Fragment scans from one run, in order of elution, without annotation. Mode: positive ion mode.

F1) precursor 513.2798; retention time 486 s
over 30%	90.9772 445.2927
5 to 30%	400.1380 431.2470
up to 5%	118.9466 221.9421 312.7968 366.7146 467.2720

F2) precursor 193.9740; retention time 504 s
over 30%	130.0173 135.0442 152.9471 170.9580 170.9722
5 to 30%	81.9769 102.0226 111.9688 129.9798 182.9629

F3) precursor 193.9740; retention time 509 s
over 30%	111.9688 130.0173 135.0444 152.9475 170.9583
5 to 30%	129.9795 132.0005 141.9710 153.0421 170.9725

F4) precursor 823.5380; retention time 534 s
over 30%	413.2368 431.2480 449.2578 823.5403
5 to 30%	395.2264 467.2687
up to 5%	472.2760 627.3959

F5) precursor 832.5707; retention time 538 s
over 30%	299.2583 440.2777
5 to 30%	268.2639 379.2244 422.2672
up to 5%	155.0107

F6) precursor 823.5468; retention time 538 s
over 30%	413.2371 431.2470 449.2584 823.5399
5 to 30%	395.2288 467.2701 547.9061
up to 5%	172.1882 265.9863 631.4722

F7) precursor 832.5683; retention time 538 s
over 30%	299.2584 440.2779
5 to 30%	379.2254 422.2673
up to 5%	155.0104 268.2642

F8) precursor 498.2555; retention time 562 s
over 30%	167.9800 437.2044 498.2565
5 to 30%	104.1076 105.1111 124.9380 184.0738 185.0769 186.0784
up to 5%	86.0972

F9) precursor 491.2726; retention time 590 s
over 30%	176.9926 251.0290 491.2699
5 to 30%	195.0037 399.2277
up to 5%	81.0705 413.2369 417.2337 431.2440 473.3654

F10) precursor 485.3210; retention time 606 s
over 30%	187.0369 321.2768 485.3173

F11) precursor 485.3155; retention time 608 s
over 30%	187.0369 321.2767 485.3206

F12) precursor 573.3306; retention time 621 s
over 30%	573.3318
5 to 30%	120.9665 164.0085 301.0835 529.3112
up to 5%	158.0253 205.0594 242.0465 267.0956 283.0728

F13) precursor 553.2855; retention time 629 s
over 30%	485.3607
5 to 30%	349.2116
up to 5%	321.2772

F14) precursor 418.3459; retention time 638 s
over 30%	151.0756 177.0913 400.3341
5 to 30%	136.0521 137.0599 138.0678 150.0677 175.0757 191.1068 386.2821

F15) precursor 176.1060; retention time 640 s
over 30%	134.0715 135.0793 176.1060
5 to 30%	82.0532 94.0531
up to 5%	93.0453 95.0610 108.0687 153.0898

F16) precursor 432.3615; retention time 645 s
over 30%	151.0755 414.3495
5 to 30%	150.0677 152.0835 164.0833 165.0911 191.1068
up to 5%	205.1225

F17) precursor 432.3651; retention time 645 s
over 30%	151.0755 414.3495
5 to 30%	150.0677 164.0834 165.0912 191.1068
up to 5%	152.0835 205.1225 400.2969

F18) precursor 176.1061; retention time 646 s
over 30%	134.0716 135.0793 176.1060
5 to 30%	82.0533 94.0532
up to 5%	93.0454 95.0610 108.0687 153.0898

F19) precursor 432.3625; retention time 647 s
over 30%	151.0756 191.1069 414.3497 432.3623
5 to 30%	150.0678 152.0836 164.0835 165.0913 205.1227
up to 5%	175.0755

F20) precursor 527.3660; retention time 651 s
over 30%	486.3643 527.3699
5 to 30%	165.0912 428.3640 468.3520 509.4126
up to 5%	81.0452 81.0704 203.0683 485.3617

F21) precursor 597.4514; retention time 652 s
over 30%	597.4509
5 to 30%	318.2171 468.3581
up to 5%	151.0990 165.0915 189.1265 205.1218 259.2059 261.1480 428.3683

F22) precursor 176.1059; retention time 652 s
over 30%	134.0715 135.0793 176.1059
5 to 30%	82.0532 94.0531
up to 5%	93.0453 95.0609 108.0687 153.0898

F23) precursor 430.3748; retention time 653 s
over 30%	165.0913 166.0947
5 to 30%	205.1229 206.1266 430.3733
up to 5%	137.0964 167.0968

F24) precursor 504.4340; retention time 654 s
over 30%	165.0912 428.3653 446.3761
5 to 30%	164.0837 205.1227
up to 5%	427.3573

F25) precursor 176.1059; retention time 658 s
over 30%	134.0715 135.0792 176.1058
5 to 30%	82.0532 94.0531
up to 5%	93.0453 95.0609 108.0686 153.0897

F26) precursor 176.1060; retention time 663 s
over 30%	134.0714 135.0792 176.1058
5 to 30%	82.0532 94.0531 108.0686
up to 5%	93.0453 95.0609 153.0897

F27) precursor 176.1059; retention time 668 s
over 30%	134.0714 135.0792 176.1058
5 to 30%	82.0532 94.0531
up to 5%	93.0453 95.0609 108.0686 153.0897

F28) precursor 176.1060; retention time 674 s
over 30%	134.0715 135.0792 176.1058
5 to 30%	82.0532 94.0531
up to 5%	93.0453 95.0609 108.0686 153.0897

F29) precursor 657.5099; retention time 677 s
over 30%	657.5099
5 to 30%	235.1308 331.2242 445.3661 485.3947 557.4147
up to 5%	81.0704 195.0991 317.2100 647.3341

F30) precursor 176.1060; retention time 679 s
over 30%	134.0714 135.0792 176.1058
5 to 30%	82.0532 94.0531
up to 5%	93.0453 95.0609 108.0686 153.0897

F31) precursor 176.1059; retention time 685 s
over 30%	134.0715 135.0792 176.1058
5 to 30%	82.0532 94.0531 108.0686
up to 5%	93.0453 95.0609 153.0897

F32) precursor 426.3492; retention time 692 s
over 30%	165.0913 426.3497
5 to 30%	95.0862 164.0835 166.0945 205.1228
up to 5%	81.0705 136.0884 137.1328

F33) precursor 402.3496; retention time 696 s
over 30%	137.0600 177.0913 402.3496
5 to 30%	136.0522 138.0678 150.0677 163.0755
up to 5%	83.0862 149.0600 191.1069

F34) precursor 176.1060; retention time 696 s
over 30%	134.0715 135.0793 176.1059
5 to 30%	82.0532 94.0531
up to 5%	93.0453 95.0609 108.0687 153.0898

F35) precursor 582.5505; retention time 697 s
over 30%	264.2687
5 to 30%	252.2689 282.2796 564.5361
up to 5%	82.0658 528.5139 546.5221

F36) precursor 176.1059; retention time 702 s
over 30%	134.0715 135.0792 176.1059
5 to 30%	82.0532 94.0531
up to 5%	93.0453 95.0609 108.0687 153.0897

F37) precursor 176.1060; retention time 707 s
over 30%	134.0715 135.0793 176.1059
5 to 30%	82.0532 94.0531
up to 5%	93.0453 95.0609 108.0686 153.0898

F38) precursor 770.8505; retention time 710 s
over 30%	90.9773 158.9642 226.9517
5 to 30%	294.9393 362.9264 430.9139

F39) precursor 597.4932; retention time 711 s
over 30%	249.1465 597.4889
up to 5%	497.3999

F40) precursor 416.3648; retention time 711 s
over 30%	151.0755 416.3651
5 to 30%	150.0677 152.0833 177.0912 191.1068
up to 5%	164.0834

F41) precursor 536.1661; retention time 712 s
over 30%	299.0619
5 to 30%	91.0580 149.0450 167.0556 239.0951 281.0510 283.0306 344.9765 359.0285 415.0369

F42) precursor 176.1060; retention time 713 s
over 30%	134.0715 135.0793 176.1059
5 to 30%	82.0532 94.0531
up to 5%	93.0453 95.0609 108.0687 153.0898

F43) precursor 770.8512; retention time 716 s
over 30%	90.9773 158.9643 226.9518
5 to 30%	294.9401 362.9264 430.9144

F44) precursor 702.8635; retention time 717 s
over 30%	90.9773 158.9643 226.9518
5 to 30%	294.9387 362.9266
up to 5%	430.9126

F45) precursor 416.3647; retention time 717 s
over 30%	151.0756 416.3654
5 to 30%	150.0678 152.0837 191.1070
up to 5%	164.0836 177.0913

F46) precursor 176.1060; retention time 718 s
over 30%	134.0715 135.0793 176.1059
5 to 30%	82.0532 94.0531
up to 5%	93.0453 95.0609 108.0687 153.0898

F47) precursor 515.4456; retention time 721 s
over 30%	515.4440
5 to 30%	90.9773 107.9672 158.9645 226.9519 243.9420
up to 5%	79.0448 79.0736 82.0726 146.8813

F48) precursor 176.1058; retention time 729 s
over 30%	134.0715 135.0793 176.1059
5 to 30%	82.0532 94.0531
up to 5%	93.0453 95.0609 108.0687 153.0898

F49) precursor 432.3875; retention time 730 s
over 30%	165.0909 166.0948 432.3875
5 to 30%	164.0835 167.0968 206.1259
up to 5%	90.9773 136.0886 205.1225 207.1286

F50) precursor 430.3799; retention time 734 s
over 30%	164.0835 165.0913 430.3807
5 to 30%	136.0886 166.0946 205.1226
up to 5%	90.9772 158.9645 163.1119 226.9520

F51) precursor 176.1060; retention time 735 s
over 30%	134.0715 135.0793 176.1059
5 to 30%	82.0532 94.0532
up to 5%	93.0453 95.0610 108.0687 153.0897

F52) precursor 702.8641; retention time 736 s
over 30%	90.9773 158.9644 226.9518
5 to 30%	294.9393 362.9269 430.9137

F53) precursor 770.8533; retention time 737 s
over 30%	90.9773 158.9644 226.9519
5 to 30%	362.9268 430.9134
up to 5%	294.9393

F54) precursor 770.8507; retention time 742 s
over 30%	90.9773 158.9643 226.9518
5 to 30%	294.9393 362.9264 430.9143

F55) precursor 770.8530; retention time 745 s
over 30%	90.9773 158.9643 226.9517
5 to 30%	294.9385 362.9263 430.9141

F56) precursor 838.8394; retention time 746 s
over 30%	158.9643 226.9517
5 to 30%	90.9773 294.9395 362.9264 430.9146

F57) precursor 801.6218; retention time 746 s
over 30%	503.3724 801.6240
5 to 30%	95.0861 321.2431 657.5111
up to 5%	81.0711 109.1025 136.8624 704.1118 763.0712

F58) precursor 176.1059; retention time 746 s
over 30%	134.0715 135.0793 176.1059
5 to 30%	82.0532 94.0531
up to 5%	93.0453 108.0687 153.0898

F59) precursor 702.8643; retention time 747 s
over 30%	90.9773 158.9643 226.9518
5 to 30%	294.9388 362.9265 430.9144

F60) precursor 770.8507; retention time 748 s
over 30%	90.9773 158.9644 226.9518
5 to 30%	294.9399 362.9265 430.9149

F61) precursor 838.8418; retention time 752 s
over 30%	158.9643 226.9517
5 to 30%	90.9773 362.9268 430.9142
up to 5%	294.9388

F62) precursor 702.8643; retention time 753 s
over 30%	90.9773 158.9643 226.9518
5 to 30%	294.9397 362.9267 430.9139

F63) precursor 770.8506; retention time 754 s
over 30%	90.9773 158.9643 226.9518
5 to 30%	294.9390 362.9269 430.9143

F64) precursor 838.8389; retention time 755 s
over 30%	158.9643 226.9518
5 to 30%	90.9773 294.9397 362.9268 430.9140

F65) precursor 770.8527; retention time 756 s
over 30%	90.9773 158.9644 226.9519
5 to 30%	294.9388 362.9270 430.9140

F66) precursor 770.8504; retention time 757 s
over 30%	90.9773 158.9643 226.9518
5 to 30%	294.9395 362.9268 430.9135

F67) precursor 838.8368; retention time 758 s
over 30%	158.9643 226.9517
5 to 30%	90.9772 294.9398 362.9267 430.9142
up to 5%	634.4431

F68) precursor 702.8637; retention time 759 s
over 30%	90.9773 158.9643 226.9517
5 to 30%	294.9391 362.9267 430.9156

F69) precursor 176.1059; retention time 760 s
over 30%	134.0716 135.0793 176.1059
5 to 30%	94.0531
up to 5%	82.0532 93.0454 108.0687 153.0898

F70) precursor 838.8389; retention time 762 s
over 30%	158.9643 226.9518
5 to 30%	90.9773 362.9270 430.9140
up to 5%	294.9388

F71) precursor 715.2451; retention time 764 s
over 30%	164.9208 232.9082
5 to 30%	142.9390 300.8952

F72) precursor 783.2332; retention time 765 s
over 30%	164.9208 232.9082
5 to 30%	90.9774 142.9388 158.9642 300.8957
up to 5%	226.9524 647.2560

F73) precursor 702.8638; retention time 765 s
over 30%	90.9773 158.9644 226.9518
5 to 30%	294.9388 362.9270
up to 5%	430.9139

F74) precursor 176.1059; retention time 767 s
over 30%	134.0716 135.0793 176.1059
5 to 30%	82.0533 94.0532
up to 5%	93.0453 95.0610 108.0687 153.0899

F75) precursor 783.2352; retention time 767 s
over 30%	164.9208 232.9082
5 to 30%	90.9773 142.9388 158.9646 300.8958
up to 5%	226.9526

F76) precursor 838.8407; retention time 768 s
over 30%	158.9643 226.9517
5 to 30%	90.9772 294.9398 362.9266 430.9152

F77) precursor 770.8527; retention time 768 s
over 30%	90.9773 158.9643 226.9518
5 to 30%	294.9396 362.9269 430.9140
up to 5%	634.4438

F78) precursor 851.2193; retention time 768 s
over 30%	164.9207 232.9081 300.8958
5 to 30%	90.9772 142.9388 158.9643 368.8839 647.2609
up to 5%	226.9514 436.8705

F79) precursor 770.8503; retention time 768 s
over 30%	90.9773 158.9644 226.9518
5 to 30%	294.9383 362.9268 430.9150

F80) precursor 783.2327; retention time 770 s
over 30%	164.9208 232.9082
5 to 30%	90.9773 142.9388 158.9641 300.8958
up to 5%	226.9510

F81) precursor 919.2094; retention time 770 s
over 30%	164.9207 232.9082 300.8958
5 to 30%	90.9773 142.9387 158.9644 226.9511 368.8835 436.8699 647.2565

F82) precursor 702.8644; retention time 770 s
over 30%	90.9773 158.9643 226.9517
5 to 30%	294.9390 362.9267 430.9142

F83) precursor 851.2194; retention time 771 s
over 30%	164.9208 232.9083
5 to 30%	90.9771 142.9390 158.9642 300.8957 368.8828 647.2542
up to 5%	226.9523 436.8706

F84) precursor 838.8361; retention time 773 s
over 30%	158.9644 226.9518
5 to 30%	90.9773 294.9392 362.9269 430.9140
up to 5%	634.4456

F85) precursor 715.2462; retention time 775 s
over 30%	164.9208 232.9081
5 to 30%	142.9388 300.8957

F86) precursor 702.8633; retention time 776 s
over 30%	90.9773 158.9643 226.9518
5 to 30%	294.9393 362.9268
up to 5%	430.9138

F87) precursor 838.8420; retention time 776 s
over 30%	158.9643 226.9518
5 to 30%	90.9773 294.9403 362.9267 430.9139

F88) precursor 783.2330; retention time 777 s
over 30%	164.9207 232.9081
5 to 30%	90.9773 142.9387 158.9643 300.8961
up to 5%	226.9520

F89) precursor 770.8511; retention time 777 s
over 30%	90.9773 158.9644 226.9518
5 to 30%	362.9267 430.9141
up to 5%	294.9392

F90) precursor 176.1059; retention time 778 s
over 30%	134.0715 135.0793 176.1059
5 to 30%	82.0532 94.0532
up to 5%	93.0454 95.0610 108.0687 153.0898

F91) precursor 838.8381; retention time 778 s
over 30%	158.9643 226.9518
5 to 30%	90.9773 294.9385 362.9268 430.9145

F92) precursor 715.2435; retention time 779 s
over 30%	164.9207 232.9080
5 to 30%	142.9388 300.8951

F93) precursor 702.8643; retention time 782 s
over 30%	90.9773 158.9643 226.9518
5 to 30%	294.9391 362.9267 430.9139

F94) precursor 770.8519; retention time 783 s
over 30%	90.9773 158.9643 226.9518
5 to 30%	294.9392 362.9265 430.9146

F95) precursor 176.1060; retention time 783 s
over 30%	134.0716 135.0793 176.1059
5 to 30%	82.0532 94.0532
up to 5%	93.0453 95.0610 108.0687 153.0898

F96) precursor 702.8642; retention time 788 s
over 30%	90.9773 158.9643 226.9517
5 to 30%	294.9390 362.9265 430.9132

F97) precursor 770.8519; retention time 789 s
over 30%	90.9773 158.9643 226.9518
5 to 30%	294.9393 362.9268 430.9147

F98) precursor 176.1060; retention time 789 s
over 30%	134.0715 135.0792 176.1058
5 to 30%	82.0532 94.0531
up to 5%	93.0453 95.0609 108.0687 153.0897

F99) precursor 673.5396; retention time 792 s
over 30%	673.5383
5 to 30%	209.1152 487.4127
up to 5%	90.9777 146.9732 168.0596 226.9515 252.7795 258.9559 651.1279

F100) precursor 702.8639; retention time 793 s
over 30%	90.9773 158.9642 226.9517
5 to 30%	294.9394 362.9264
up to 5%	430.9140

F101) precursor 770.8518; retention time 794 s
over 30%	90.9773 158.9643 226.9518
5 to 30%	294.9396 362.9266 430.9144

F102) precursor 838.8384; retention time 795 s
over 30%	90.9773 158.9643 226.9517
5 to 30%	294.9392 362.9265 430.9144

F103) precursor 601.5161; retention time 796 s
over 30%	560.5021 601.5175
5 to 30%	209.1153 459.3814
up to 5%	488.1639

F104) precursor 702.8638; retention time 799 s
over 30%	90.9772 158.9643 226.9517
5 to 30%	294.9391 362.9266
up to 5%	430.9145

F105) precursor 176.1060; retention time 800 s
over 30%	134.0715 135.0793 176.1058
5 to 30%	82.0532 94.0531
up to 5%	93.0453 108.0687 153.0898

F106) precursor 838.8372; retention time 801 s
over 30%	158.9643 226.9517
5 to 30%	90.9773 294.9385 362.9267 430.9147

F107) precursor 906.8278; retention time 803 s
over 30%	158.9643 226.9518
5 to 30%	90.9772 294.9383 362.9265 430.9143

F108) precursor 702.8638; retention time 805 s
over 30%	90.9773 158.9643 226.9518
5 to 30%	294.9389 362.9266
up to 5%	430.9134

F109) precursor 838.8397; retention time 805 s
over 30%	158.9643 226.9518
5 to 30%	90.9773 294.9391 362.9266 430.9146

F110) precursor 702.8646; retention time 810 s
over 30%	90.9773 158.9643 226.9518
5 to 30%	294.9390 362.9267
up to 5%	430.9142

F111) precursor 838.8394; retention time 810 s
over 30%	158.9643 226.9518
5 to 30%	90.9772 294.9395 362.9269 430.9141

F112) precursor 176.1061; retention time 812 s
over 30%	134.0715 135.0793 176.1059
5 to 30%	82.0532 94.0532
up to 5%	93.0453 108.0686 136.0745 153.0898

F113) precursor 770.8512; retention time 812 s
over 30%	90.9773 158.9644 226.9518
5 to 30%	362.9268 430.9140
up to 5%	294.9399

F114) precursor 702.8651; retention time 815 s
over 30%	90.9773 158.9643 226.9517
5 to 30%	294.9391 362.9267
up to 5%	430.9145

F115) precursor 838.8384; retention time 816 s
over 30%	90.9773 158.9643 226.9518
5 to 30%	294.9391 362.9266 430.9143

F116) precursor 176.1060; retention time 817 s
over 30%	134.0715 135.0793 176.1059
5 to 30%	82.0532 94.0531
up to 5%	93.0453 95.0609 108.0687 153.0898

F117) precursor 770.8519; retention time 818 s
over 30%	90.9773 158.9643 226.9517
5 to 30%	362.9265 430.9142
up to 5%	294.9388

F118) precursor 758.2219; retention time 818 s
over 30%	91.0580 167.0559 299.0622 359.0290
5 to 30%	149.0450 225.0434 239.0954 344.9773 415.0374 429.0906

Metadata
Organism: Mus musculus
Acquired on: Q Exactive
Study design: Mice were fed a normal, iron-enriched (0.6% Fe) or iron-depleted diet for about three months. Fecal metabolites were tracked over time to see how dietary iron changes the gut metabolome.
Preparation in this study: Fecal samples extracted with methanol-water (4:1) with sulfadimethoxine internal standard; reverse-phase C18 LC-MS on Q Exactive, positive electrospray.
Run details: extract: methanol-water (4:1); material: feces; health: healthy; method: C18 reverse phase, positive ESI, Q Exactive
Project: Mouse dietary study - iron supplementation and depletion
